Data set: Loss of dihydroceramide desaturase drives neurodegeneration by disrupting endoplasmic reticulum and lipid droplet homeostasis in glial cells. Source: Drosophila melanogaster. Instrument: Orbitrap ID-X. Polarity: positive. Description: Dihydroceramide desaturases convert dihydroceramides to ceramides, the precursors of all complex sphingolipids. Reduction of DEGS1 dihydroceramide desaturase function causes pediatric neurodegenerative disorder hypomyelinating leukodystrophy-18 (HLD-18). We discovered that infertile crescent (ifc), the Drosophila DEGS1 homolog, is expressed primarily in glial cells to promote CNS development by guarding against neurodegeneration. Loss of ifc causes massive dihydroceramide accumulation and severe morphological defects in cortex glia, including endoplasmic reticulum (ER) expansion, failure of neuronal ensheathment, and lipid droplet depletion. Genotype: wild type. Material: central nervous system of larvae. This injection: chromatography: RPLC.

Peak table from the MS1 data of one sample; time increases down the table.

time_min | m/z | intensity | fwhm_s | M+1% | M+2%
3.98 | 253.239 | 2.6e4 | 17 | - | -
3.99 | 454.374 | 6.3e4 | 9 | 24 | -
3.99 | 522.319 | 6.0e4 | 4 | 29 | 32
3.99 | 355.284 | 4.6e4 | 5 | - | -
3.99 | 372.347 | 4.5e4 | 5 | 24 | -
4.02 | 271.917 | 7.1e4 | 55 | - | -
4.03 | 582.818 | 2.9e4 | 51 | - | -
4.03 | 656.495 | 4.5e4 | 9 | - | -
4.06 | 478.293 | 2.6e4 | 5 | - | -
4.06 | 506.324 | 2.5e4 | 5 | 34 | 42
4.06 | 438.379 | 6.3e4 | 14 | - | -
4.06 | 410.348 | 4.3e4 | 13 | - | -
4.10 | 766.531 | 2.6e4 | 8 | 57 | -
4.10 | 400.342 | 1.8e5 | 7 | 28 | -
4.10 | 394.353 | 6.2e4 | 12 | 21 | -
4.13 | 356.288 | 2.5e4 | 6 | - | -
4.14 | 418.353 | 1.7e5 | 6 | 26 | -
4.16 | 355.284 | 1.1e5 | 6 | - | -
4.16 | 722.505 | 3.4e4 | 7 | 43 | -
4.22 | 678.479 | 4.7e4 | 7 | 34 | 15
4.27 | 372.347 | 4.3e4 | 7 | 24 | -
4.30 | 634.453 | 4.0e4 | 8 | 46 | -
4.32 | 496.340 | 6.2e4 | 6 | 27 | -
4.36 | 590.426 | 4.9e4 | 7 | 31 | -
4.36 | 850.542 | 3.9e4 | 5 | 46 | -
4.38 | 448.291 | 6.1e4 | 6 | - | -
4.46 | 328.321 | 1.5e5 | 6 | 22 | -
4.46 | 742.811 | 6.1e4 | 315 | - | -
4.46 | 546.400 | 4.1e4 | 6 | 27 | -
4.53 | 426.358 | 1.7e5 | 8 | 23 | 3
4.54 | 454.293 | 1.1e5 | 5 | 20 | -
4.54 | 502.374 | 3.3e4 | 8 | 27 | -
4.62 | 480.309 | 3.1e4 | 5 | 24 | -
4.68 | 714.536 | 2.5e4 | 11 | 52 | -
4.68 | 255.945 | 1.6e5 | 425 | - | -
4.68 | 408.368 | 4.2e4 | 32 | - | -
4.68 | 251.223 | 2.5e4 | 16 | - | -
4.69 | 253.239 | 9.7e4 | 16 | 18 | -
4.69 | 397.993 | 7.2e4 | 217 | - | -
4.69 | 512.416 | 4.4e4 | 32 | 29 | -
